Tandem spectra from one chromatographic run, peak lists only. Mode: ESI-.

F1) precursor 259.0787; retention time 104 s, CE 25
mz,intensity
145.098,2
146.939,3
157.994,6
202.079,100
202.101,10
202.108,6
202.888,3
214.057,3
231.084,10
259.079,8

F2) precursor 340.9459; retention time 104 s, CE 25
mz,intensity
130.983,5
158.978,18
202.050,8
202.079,100
202.101,10
202.114,4
202.887,4
272.959,10

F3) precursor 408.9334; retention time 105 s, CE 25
mz,intensity
130.983,2
158.978,12
159.979,3
202.043,6
202.079,100
202.101,10
202.108,5
202.887,3
272.959,8
273.961,2

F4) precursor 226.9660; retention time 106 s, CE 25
mz,intensity
102.988,16
130.983,77
158.978,72
202.079,100
202.101,11
202.107,7
202.888,4

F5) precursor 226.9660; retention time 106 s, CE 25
mz,intensity
86.993,2
102.988,11
130.983,40
131.984,11
132.981,4
158.978,34
159.980,9
202.045,5
202.050,8
202.079,100
202.101,9
202.107,4
202.890,2

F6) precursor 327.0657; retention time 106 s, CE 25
mz,intensity
146.938,4
150.937,2
158.978,3
202.043,7
202.079,100
202.101,10
202.108,5
231.083,2
259.079,11

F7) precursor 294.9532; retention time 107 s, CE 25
mz,intensity
102.989,4
130.983,39
131.984,2
158.978,96
159.980,6
202.079,100
202.101,11
202.107,6
202.888,3
226.966,8

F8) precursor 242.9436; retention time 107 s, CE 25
mz,intensity
130.983,4
146.961,11
174.956,10
202.079,100
202.101,10
202.108,4

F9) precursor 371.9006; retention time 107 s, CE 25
mz,intensity
145.931,3
202.044,6
202.079,100
202.101,10
202.108,6
202.888,2

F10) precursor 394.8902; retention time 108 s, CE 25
mz,intensity
158.978,4
174.956,3
190.928,3
202.044,6
202.050,6
202.079,100
202.101,9
202.107,4
202.889,2
259.079,7

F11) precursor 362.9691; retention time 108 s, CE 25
mz,intensity
118.992,4
130.983,10
158.978,67
159.980,7
168.989,14
202.079,100
202.101,12
202.107,6
202.887,3
226.966,21
227.968,3
318.980,15

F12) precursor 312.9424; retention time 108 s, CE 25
mz,intensity
88.988,3
110.970,10
176.044,3
200.966,3
202.044,4
202.050,7
202.079,100
202.101,10
202.107,4

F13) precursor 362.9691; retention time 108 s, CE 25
mz,intensity
112.985,2
118.992,3
130.983,4
158.978,29
159.980,6
160.976,7
168.989,10
202.050,6
202.079,100
202.101,9
202.108,4
226.966,9
227.968,3
228.964,2
318.980,10

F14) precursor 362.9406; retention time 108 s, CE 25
mz,intensity
118.992,4
130.983,10
158.978,56
159.980,5
168.989,14
202.039,3
202.050,6
202.079,100
202.101,11
202.108,5
202.113,4
202.887,3
226.966,21
227.967,3
318.980,15

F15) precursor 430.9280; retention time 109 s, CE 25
mz,intensity
158.978,22
159.980,2
202.038,3
202.043,3
202.050,6
202.079,100
202.101,9
202.108,5
202.889,3
226.966,14
294.953,2

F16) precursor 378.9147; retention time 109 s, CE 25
mz,intensity
158.978,16
159.979,2
174.956,7
201.071,2
202.079,100
202.101,9
202.108,4
202.888,2
226.966,8

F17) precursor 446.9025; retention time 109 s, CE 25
mz,intensity
158.978,14
174.956,4
202.050,8
202.079,100
202.101,11
202.115,3
202.889,4
226.966,12
242.944,3

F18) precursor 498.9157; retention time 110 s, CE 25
mz,intensity
158.978,11
202.032,2
202.050,9
202.079,100
202.101,10
202.114,3
226.966,13
294.954,4

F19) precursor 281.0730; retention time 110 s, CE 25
mz,intensity
112.985,5
145.098,18
202.039,3
202.043,3
202.051,7
202.079,100
202.101,9
202.107,4
202.114,3
202.888,3
213.086,9

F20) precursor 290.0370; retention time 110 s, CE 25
mz,intensity
154.062,47
176.044,6
202.050,6
202.079,100
202.096,13
202.101,11
202.108,5
202.114,5
222.050,7
244.031,3

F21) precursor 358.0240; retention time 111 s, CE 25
mz,intensity
154.062,20
176.044,4
202.013,2
202.044,4
202.050,6
202.079,100
202.101,9
202.107,5
222.050,4
244.032,4

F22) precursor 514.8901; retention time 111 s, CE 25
mz,intensity
158.978,10
174.956,3
202.045,5
202.050,8
202.079,100
202.101,10
202.888,3
226.966,10
242.944,3
294.953,5

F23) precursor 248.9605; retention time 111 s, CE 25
mz,intensity
112.985,100
202.050,7
202.079,92
202.101,8
202.887,2

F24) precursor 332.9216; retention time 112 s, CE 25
mz,intensity
112.985,77
180.973,4
202.038,4
202.050,8
202.079,100
202.101,11
202.107,4
202.114,3
202.888,3

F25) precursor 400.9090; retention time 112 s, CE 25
mz,intensity
112.985,53
180.973,5
201.072,2
202.038,3
202.079,100
202.101,9
202.108,4
248.961,7

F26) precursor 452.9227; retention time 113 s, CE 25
mz,intensity
112.985,65
180.973,10
202.079,100
202.101,11
202.107,4
248.961,23
316.948,6

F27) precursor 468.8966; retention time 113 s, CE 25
mz,intensity
112.985,68
180.973,12
202.044,3
202.050,8
202.079,100
202.101,11
202.114,2
202.887,3
248.961,26
316.948,6

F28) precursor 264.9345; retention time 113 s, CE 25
mz,intensity
112.985,24
202.045,4
202.050,9
202.079,100
202.101,10
202.107,4

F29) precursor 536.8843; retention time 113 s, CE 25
mz,intensity
112.985,46
180.973,8
202.044,4
202.050,8
202.079,100
202.101,10
202.114,2
202.887,3
248.961,23
316.948,12

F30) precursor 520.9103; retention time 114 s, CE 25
mz,intensity
112.985,34
180.973,7
202.045,3
202.050,8
202.079,100
202.101,10
202.114,2
248.961,18
316.948,9
384.936,2

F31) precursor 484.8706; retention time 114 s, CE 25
mz,intensity
112.985,36
145.098,3
180.973,5
202.079,100
202.101,10
202.114,3
213.086,11
248.961,11
281.073,2
316.948,2
349.061,3

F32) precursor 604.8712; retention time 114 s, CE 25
mz,intensity
112.985,25
180.973,6
202.031,2
202.044,6
202.079,100
202.101,9
202.108,5
202.887,2
248.961,18
316.948,11
384.935,5

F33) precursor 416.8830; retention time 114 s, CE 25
mz,intensity
112.985,30
145.098,4
180.973,2
202.043,6
202.079,100
202.101,10
202.108,4
202.888,2
213.086,13
248.962,2

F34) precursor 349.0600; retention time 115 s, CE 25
mz,intensity
112.985,24
145.098,10
202.044,4
202.050,7
202.079,100
202.101,10
202.107,4
213.086,10

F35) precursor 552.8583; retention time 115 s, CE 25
mz,intensity
112.985,29
180.973,6
201.071,2
202.044,6
202.079,100
202.101,10
202.107,4
202.120,2
213.086,4
248.961,13
316.948,6
349.060,2

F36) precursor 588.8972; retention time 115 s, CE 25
mz,intensity
112.985,19
180.973,4
202.044,5
202.050,7
202.079,100
202.101,10
202.107,5
248.961,12
316.948,9
384.936,2

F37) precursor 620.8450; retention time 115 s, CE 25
mz,intensity
112.985,19
180.973,5
202.079,100
202.101,10
202.107,5
213.086,2
248.961,13
316.948,6
384.936,4

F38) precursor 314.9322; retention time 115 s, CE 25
mz,intensity
112.985,6
178.958,3
202.044,6
202.079,100
202.101,10
202.108,4
202.889,2
246.945,6

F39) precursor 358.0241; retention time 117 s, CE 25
mz,intensity
154.062,15
176.044,4
201.071,2
202.079,100
202.101,11
202.108,6
202.888,3
222.050,5
244.032,5

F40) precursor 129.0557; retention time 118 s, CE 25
mz,intensity
76.748,24
116.769,31
129.055,100

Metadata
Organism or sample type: Homo sapiens
Acquired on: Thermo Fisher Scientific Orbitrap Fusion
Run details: clinical group: maternal vitamin D sufficient (25-D >45 ng/mL); extract: methanol; material: infant stool; sample source: Infant Stool MS Ionization; vitamin d status: High; chromatography: Reversed phase; Phenomenex Luna C18 (100 mm x 1 mm, 3-micron, 100 angstrom Pore)
Study: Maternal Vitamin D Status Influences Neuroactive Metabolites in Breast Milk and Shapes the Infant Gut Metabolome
